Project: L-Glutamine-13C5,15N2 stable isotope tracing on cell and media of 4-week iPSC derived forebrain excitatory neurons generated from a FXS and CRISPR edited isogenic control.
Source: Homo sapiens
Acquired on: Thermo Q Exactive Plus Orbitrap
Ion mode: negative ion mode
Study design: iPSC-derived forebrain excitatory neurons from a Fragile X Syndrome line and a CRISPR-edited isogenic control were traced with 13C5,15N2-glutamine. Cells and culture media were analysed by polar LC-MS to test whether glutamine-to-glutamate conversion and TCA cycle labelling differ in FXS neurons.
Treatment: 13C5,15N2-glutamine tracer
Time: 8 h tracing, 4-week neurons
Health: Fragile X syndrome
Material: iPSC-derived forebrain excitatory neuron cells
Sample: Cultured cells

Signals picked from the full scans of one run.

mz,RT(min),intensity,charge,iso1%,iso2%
138.066,11.68,5.5e5,-,-,-
117.020,11.68,4.6e5,-,-,-
213.089,11.68,3.8e5,-,-,-
147.030,11.68,3.6e5,-,-,-
135.030,11.68,3.6e5,-,-,-
114.018,11.68,3.3e5,-,-,-
200.094,11.68,3.3e5,-,-,-
212.094,11.68,3.2e5,-,-,-
203.057,11.68,2.7e5,-,-,-
127.050,11.68,2.6e5,-,-,-
155.035,11.68,2.5e5,-,-,-
104.024,11.68,2.4e5,-,-,-
143.035,11.68,2.1e5,-,-,-
182.046,11.68,2.0e5,-,-,-
123.030,11.68,1.6e5,-,-,-
182.056,11.68,1.4e5,-,-,-
123.038,11.68,1.3e5,-,-,-
181.051,11.68,1.2e5,-,-,-
215.068,11.68,1.2e5,-,-,-
119.043,11.68,1.1e5,-,-,-
106.043,11.68,1.1e5,-,-,-
194.056,11.68,1.1e5,-,-,-
93.008,11.71,9.9e5,-,-,-
82.040,11.71,9.4e5,-,-,-
99.019,11.71,8.0e5,-,-,-
94.003,11.71,4.5e5,-,-,-
76.003,11.71,3.1e5,-,-,-
76.987,11.71,2.3e5,-,-,-
170.046,11.71,2.0e5,-,-,-
84.019,11.71,2.0e5,-,-,-
79.029,11.71,2.0e5,-,-,-
115.014,11.71,2.0e5,-,-,-
146.046,11.71,1.7e5,-,-,-
97.003,11.71,1.6e5,-,-,-
164.057,11.71,1.2e5,-,-,-
73.016,11.71,1.2e5,-,-,-
125.071,11.71,1.1e5,-,-,-
124.014,11.71,1.1e5,-,-,-
199.073,11.73,2.4e5,-,-,-
187.073,11.73,1.4e5,-,-,-
122.966,11.73,1.4e5,-,-,-
178.073,11.73,1.2e5,-,-,-
131.043,11.73,1.2e5,-,-,-
225.089,11.75,3.5e5,-,-,-
226.073,11.75,2.7e5,1,3,-
132.039,11.75,1.6e5,-,-,-
137.054,11.75,1.4e5,-,-,-
215.057,11.75,1.4e5,-,-,-
135.038,11.75,1.4e5,-,-,-
217.084,11.75,1.3e5,-,-,-
174.030,11.75,1.3e5,-,-,-
123.066,11.75,1.3e5,-,-,-
119.035,11.75,1.2e5,-,-,-
168.077,11.75,1.1e5,-,-,-
256.084,11.75,1.1e5,-,-,-
106.036,11.75,1.0e5,-,-,-
239.069,11.75,1.0e5,-,-,-
242.873,11.78,2.3e5,-,-,-
129.018,11.78,1.1e5,-,-,-
240.871,11.80,6.1e5,-,-,-
117.019,11.80,2.6e5,-,-,-
239.871,11.80,2.2e5,-,-,-
234.872,11.81,3.3e5,-,-,-
237.871,11.83,3.8e5,-,-,-
236.870,11.83,2.2e5,-,-,-
143.035,11.83,1.6e5,-,-,-
140.965,11.83,1.4e5,-,-,-
238.870,11.85,4.2e5,-,-,-
117.019,11.87,2.2e5,-,-,-
228.932,11.87,1.5e5,-,-,-
156.942,11.87,1.1e5,-,-,-
162.959,11.90,3.5e5,-,-,-
74.992,11.90,2.6e5,-,-,-
246.930,11.95,1.3e5,1,4,-
117.020,11.99,2.4e5,-,-,-
80.010,12.02,1.1e5,-,-,-
180.957,12.04,2.6e5,-,-,-
213.186,12.07,1.1e5,-,-,-
117.019,12.12,3.1e5,-,-,-
119.035,12.12,1.2e5,-,-,-
170.942,12.12,1.0e5,-,-,-
221.068,12.12,1.0e5,-,-,-
159.113,12.24,2.5e5,-,-,-
211.106,12.24,2.0e5,-,-,-
117.020,12.26,3.0e5,-,-,-
249.145,12.26,2.9e5,-,-,-
89.013,12.28,3.5e5,-,-,-
271.095,12.28,1.5e5,-,-,-
143.035,12.28,1.4e5,-,-,-
231.100,12.28,1.2e5,-,-,-
215.068,12.28,1.1e5,-,-,-
285.123,12.31,1.6e5,-,-,-
76.003,12.38,3.2e5,-,-,-
156.041,12.38,1.0e5,-,-,-
148.062,12.40,2.0e5,-,-,-
189.041,12.40,1.8e5,-,-,-
220.084,12.40,1.7e5,-,-,-
217.084,12.40,1.3e5,-,-,-
174.030,12.40,1.3e5,-,-,-
248.079,12.40,1.1e5,-,-,-
209.009,12.40,1.1e5,-,-,-
165.018,12.40,1.0e5,-,-,-
107.060,12.43,1.0e5,-,-,-
110.035,12.45,9.3e5,-,-,-
214.073,12.45,5.9e5,-,-,-
158.046,12.45,4.9e5,-,-,-
139.050,12.45,4.2e5,-,-,-
96.055,12.45,3.6e5,-,-,-
96.008,12.45,3.6e5,-,-,-
199.062,12.45,3.1e5,-,-,-
177.041,12.45,2.3e5,-,-,-
143.035,12.45,2.1e5,-,-,-
146.046,12.45,1.8e5,-,-,-
218.104,12.45,1.7e5,-,-,-
115.050,12.45,1.6e5,-,-,-
137.071,12.45,1.5e5,-,-,-
223.073,12.45,1.5e5,-,-,-
153.066,12.45,1.4e5,-,-,-
215.068,12.45,1.4e5,-,-,-
181.051,12.45,1.3e5,-,-,-
264.100,12.45,1.3e5,-,-,-
187.098,12.45,1.2e5,-,-,-
285.111,12.45,1.1e5,-,-,-
108.019,12.48,9.7e5,-,-,-
95.024,12.48,9.5e5,-,-,-
160.051,12.48,9.5e5,-,-,-
187.062,12.48,9.3e5,1,10,-
149.046,12.48,8.6e5,-,-,-
173.046,12.48,8.1e5,-,-,-
172.062,12.48,8.0e5,-,-,-
202.073,12.48,7.6e5,-,-,-
146.035,12.48,7.5e5,-,-,-
137.035,12.48,7.4e5,-,-,-
125.034,12.48,7.3e5,-,-,-
119.024,12.48,7.2e5,-,-,-
177.077,12.48,7.0e5,-,-,-
116.024,12.48,6.8e5,-,-,-
198.078,12.48,6.4e5,-,-,-
164.046,12.48,6.2e5,-,-,-
201.078,12.48,6.1e5,-,-,-
216.089,12.48,6.1e5,-,-,-
146.071,12.48,6.0e5,-,-,-
111.055,12.48,5.8e5,-,-,-
173.082,12.48,5.5e5,-,-,-
97.039,12.48,5.4e5,-,-,-
152.046,12.48,5.3e5,-,-,-
166.061,12.48,5.3e5,-,-,-
190.073,12.48,5.3e5,-,-,-
111.019,12.48,5.2e5,-,-,-
174.066,12.48,4.9e5,-,-,-
135.055,12.48,4.9e5,-,-,-
150.030,12.48,4.8e5,-,-,-
191.057,12.48,4.7e5,-,-,-
228.089,12.48,4.7e5,-,-,-
179.056,12.48,4.6e5,-,-,-
134.071,12.48,4.6e5,-,-,-
188.057,12.48,4.5e5,-,-,-
117.020,12.48,4.5e5,-,-,-
123.019,12.48,4.5e5,-,-,-
184.062,12.48,4.4e5,-,-,-
210.078,12.48,4.4e5,-,-,-
138.030,12.48,4.4e5,-,-,-
185.083,12.48,4.3e5,-,-,-
205.073,12.48,4.3e5,-,-,-
178.061,12.48,4.2e5,-,-,-
120.019,12.48,4.2e5,-,-,-
156.056,12.48,4.0e5,-,-,-
196.062,12.48,3.9e5,-,-,-
183.067,12.48,3.7e5,-,-,-
140.045,12.48,3.7e5,-,-,-
151.050,12.48,3.7e5,-,-,-
193.072,12.48,3.6e5,-,-,-
135.030,12.48,3.6e5,-,-,-
161.082,12.48,3.5e5,-,-,-
158.035,12.48,3.4e5,-,-,-
135.067,12.48,3.4e5,-,-,-
164.082,12.48,3.4e5,-,-,-
159.030,12.48,3.3e5,-,-,-
225.089,12.48,3.3e5,-,-,-
174.078,12.48,3.3e5,-,-,-
135.019,12.48,3.2e5,-,-,-
142.040,12.48,3.2e5,-,-,-
176.046,12.48,3.2e5,-,-,-
160.062,12.48,3.1e5,-,-,-
169.051,12.48,3.1e5,-,-,-
203.057,12.48,3.1e5,-,-,-
217.073,12.48,3.0e5,-,-,-
203.093,12.48,3.0e5,-,-,-
190.061,12.48,3.0e5,-,-,-
176.082,12.48,3.0e5,-,-,-
162.078,12.48,2.9e5,-,-,-
172.051,12.48,2.9e5,-,-,-
200.057,12.48,2.9e5,-,-,-
185.046,12.48,2.8e5,-,-,-
151.061,12.48,2.8e5,-,-,-
165.077,12.48,2.8e5,-,-,-
241.084,12.48,2.8e5,1,4,-
211.073,12.48,2.7e5,-,-,-
232.084,12.48,2.7e5,-,-,-
243.100,12.48,2.6e5,-,-,-
176.057,12.48,2.6e5,-,-,-
255.100,12.48,2.6e5,1,5,4
191.093,12.48,2.6e5,-,-,-
137.046,12.48,2.6e5,-,-,-
230.104,12.48,2.6e5,-,-,-
237.089,12.48,2.6e5,-,-,-
162.030,12.48,2.5e5,-,-,-
226.073,12.48,2.5e5,-,-,-
98.035,12.48,2.5e5,-,-,-
229.084,12.48,2.5e5,-,-,-
213.078,12.48,2.4e5,-,-,-
219.088,12.48,2.4e5,-,-,-
180.077,12.48,2.4e5,-,-,-
158.071,12.48,2.3e5,-,-,-
244.084,12.48,2.3e5,-,-,-
215.093,12.48,2.3e5,-,-,-
207.088,12.48,2.3e5,-,-,-
149.035,12.48,2.3e5,-,-,-
108.044,12.48,2.2e5,-,-,-
170.046,12.48,2.2e5,-,-,-
104.024,12.48,2.2e5,-,-,-
218.068,12.48,2.2e5,-,-,-
188.093,12.48,2.1e5,-,-,-
230.068,12.48,2.1e5,-,-,-
201.089,12.48,2.1e5,-,-,-
192.077,12.48,2.0e5,-,-,-
242.105,12.48,2.0e5,-,-,-
246.100,12.48,2.0e5,-,-,-
117.045,12.48,2.0e5,-,-,-
239.105,12.48,1.9e5,-,-,-
253.084,12.48,1.9e5,1,6,-
212.057,12.48,1.9e5,-,-,-
174.041,12.48,1.8e5,-,-,-
141.029,12.48,1.7e5,-,-,-
141.066,12.48,1.7e5,-,-,-
97.003,12.48,1.7e5,-,-,-
79.029,12.48,1.6e5,-,-,-
94.040,12.48,1.6e5,-,-,-
153.030,12.48,1.6e5,-,-,-
126.030,12.48,1.6e5,-,-,-
182.056,12.48,1.6e5,-,-,-
180.041,12.48,1.6e5,-,-,-
168.041,12.48,1.6e5,-,-,-
84.019,12.48,1.6e5,-,-,-
100.003,12.48,1.6e5,-,-,-
155.045,12.48,1.6e5,-,-,-
267.100,12.48,1.6e5,1,6,-
197.083,12.48,1.6e5,-,-,-
258.100,12.48,1.5e5,-,-,-
215.057,12.48,1.5e5,-,-,-
231.089,12.48,1.5e5,-,-,-
259.095,12.48,1.5e5,-,-,-
271.095,12.48,1.5e5,-,-,-
95.060,12.48,1.5e5,-,-,-
194.056,12.48,1.4e5,-,-,-
188.082,12.48,1.4e5,-,-,-
257.116,12.48,1.4e5,-,-,-
227.068,12.48,1.4e5,-,-,-
265.057,12.48,1.4e5,-,-,-
188.046,12.48,1.4e5,-,-,-
269.116,12.48,1.4e5,-,-,-
119.035,12.48,1.4e5,-,-,-
178.072,12.48,1.3e5,-,-,-
187.073,12.48,1.3e5,-,-,-
227.105,12.48,1.3e5,-,-,-
129.045,12.48,1.3e5,-,-,-
282.111,12.48,1.3e5,-,-,-
186.041,12.48,1.3e5,-,-,-
206.068,12.48,1.3e5,-,-,-
144.019,12.48,1.3e5,-,-,-
126.018,12.48,1.3e5,-,-,-
231.100,12.48,1.3e5,-,-,-
164.057,12.48,1.2e5,-,-,-
254.105,12.48,1.2e5,-,-,-
197.058,12.48,1.2e5,-,-,-
245.079,12.48,1.2e5,-,-,-
252.100,12.48,1.2e5,-,-,-
167.045,12.48,1.2e5,-,-,-
273.111,12.48,1.2e5,-,-,-
214.109,12.48,1.2e5,-,-,-
251.105,12.48,1.2e5,-,-,-
229.073,12.48,1.2e5,-,-,-
221.068,12.48,1.2e5,-,-,-
242.068,12.48,1.2e5,-,-,-
238.073,12.48,1.2e5,-,-,-
239.068,12.48,1.2e5,-,-,-
149.082,12.48,1.1e5,-,-,-
192.088,12.48,1.1e5,-,-,-
152.082,12.48,1.1e5,-,-,-
195.067,12.48,1.1e5,-,-,-
204.052,12.48,1.1e5,-,-,-
240.100,12.48,1.0e5,-,-,-
209.067,12.48,1.0e5,-,-,-
240.089,12.48,1.8e5,1,5,6
234.099,12.48,1.1e5,-,-,-
395.251,12.50,4.7e5,-,-,-
94.003,12.50,4.1e5,-,-,-
113.034,12.50,3.9e5,-,-,-
76.987,12.50,1.9e5,-,-,-
167.057,12.50,1.3e5,-,-,-
72.992,12.50,1.2e5,-,-,-
127.014,12.50,1.0e5,-,-,-
220.101,12.52,8.9e5,-,-,-
185.090,12.52,7.0e5,-,-,-
169.097,12.52,4.2e5,-,-,-
294.179,12.52,2.0e5,-,-,-
291.055,12.52,1.9e5,-,-,-
151.117,12.52,1.8e5,-,-,-
321.167,12.52,1.8e5,-,-,-
191.019,12.52,1.4e5,-,-,-
419.150,12.52,1.0e5,1,16,-
353.179,12.53,1.7e5,-,-,-
313.186,12.55,9.8e5,-,-,-
146.094,12.55,2.3e5,-,-,-
411.199,12.55,1.3e5,-,-,-
371.176,12.55,1.1e5,-,-,-
230.075,12.55,1.1e5,-,-,-
331.184,12.57,2.3e5,1,16,9
251.063,12.57,1.2e5,-,-,-
126.055,12.59,9.5e5,-,-,-
319.064,12.59,7.9e5,-,-,-
293.176,12.59,7.6e5,-,-,-
237.124,12.59,5.1e5,-,-,-
145.091,12.59,2.1e5,-,-,-
325.162,12.59,2.0e5,-,-,-
96.044,12.59,1.4e5,-,-,-
152.072,12.62,2.2e5,-,-,-
221.154,12.62,1.5e5,-,-,-
243.081,12.64,1.7e5,-,-,-
314.190,12.64,1.5e5,-,-,-
195.051,12.64,1.1e5,-,-,-
119.034,12.64,1.1e5,-,-,-
203.088,12.67,2.4e5,-,-,-
194.905,12.69,7.5e5,-,-,-
157.051,12.79,8.7e5,-,-,-
175.062,12.79,6.8e5,-,-,-
189.077,12.79,5.4e5,-,-,-
107.043,12.79,5.1e5,-,-,-
187.062,12.79,5.0e5,-,-,-
93.008,12.79,4.9e5,-,-,-
160.051,12.79,4.6e5,-,-,-
202.073,12.79,4.3e5,-,-,-
146.035,12.79,4.0e5,-,-,-
173.046,12.79,3.9e5,-,-,-
214.073,12.79,3.3e5,-,-,-
164.046,12.79,3.1e5,-,-,-
201.078,12.79,3.1e5,-,-,-
123.019,12.79,2.8e5,-,-,-
188.057,12.79,2.7e5,-,-,-
184.062,12.79,2.5e5,-,-,-
150.030,12.79,2.5e5,-,-,-
158.046,12.79,2.5e5,-,-,-
228.089,12.79,2.4e5,-,-,-
117.020,12.79,2.3e5,-,-,-
147.030,12.79,2.2e5,-,-,-
200.057,12.79,2.2e5,-,-,-
213.089,12.79,2.0e5,-,-,-
94.003,12.79,1.9e5,-,-,-
176.046,12.79,1.9e5,-,-,-
199.062,12.79,1.9e5,-,-,-
200.094,12.79,1.9e5,-,-,-
225.089,12.79,1.9e5,-,-,-
89.013,12.79,1.9e5,-,-,-
203.093,12.79,1.9e5,-,-,-
196.062,12.79,1.9e5,-,-,-
135.030,12.79,1.8e5,-,-,-
158.035,12.79,1.8e5,-,-,-
142.040,12.79,1.6e5,-,-,-
159.030,12.79,1.6e5,-,-,-
230.105,12.79,1.6e5,-,-,-
226.073,12.79,1.5e5,-,-,-
255.100,12.79,1.5e5,-,-,-
169.051,12.79,1.5e5,-,-,-
218.068,12.79,1.5e5,-,-,-
243.100,12.79,1.5e5,-,-,-
190.062,12.79,1.4e5,-,-,-
232.084,12.79,1.4e5,-,-,-
229.084,12.79,1.4e5,-,-,-
172.051,12.79,1.4e5,-,-,-
242.105,12.79,1.2e5,-,-,-
117.928,12.79,1.2e5,-,-,-
230.068,12.79,1.2e5,-,-,-
180.077,12.79,1.1e5,-,-,-
239.105,12.79,1.1e5,-,-,-
115.029,12.79,1.1e5,-,-,-
199.073,12.79,1.1e5,-,-,-
189.041,12.79,1.1e5,-,-,-
267.100,12.79,1.1e5,-,-,-
118.004,12.79,1.1e5,-,-,-
207.088,12.79,1.1e5,-,-,-
170.046,12.79,1.0e5,-,-,-
212.057,12.79,1.0e5,-,-,-
269.116,12.79,1.0e5,-,-,-
224.094,12.79,1.0e5,-,-,-
116.024,12.81,3.0e5,-,-,-
144.019,12.88,1.0e5,-,-,-
341.192,12.91,3.2e5,1,12,-
118.050,12.95,1.8e5,-,-,-
135.030,12.98,1.1e5,-,-,-
307.151,13.03,9.6e5,-,-,-
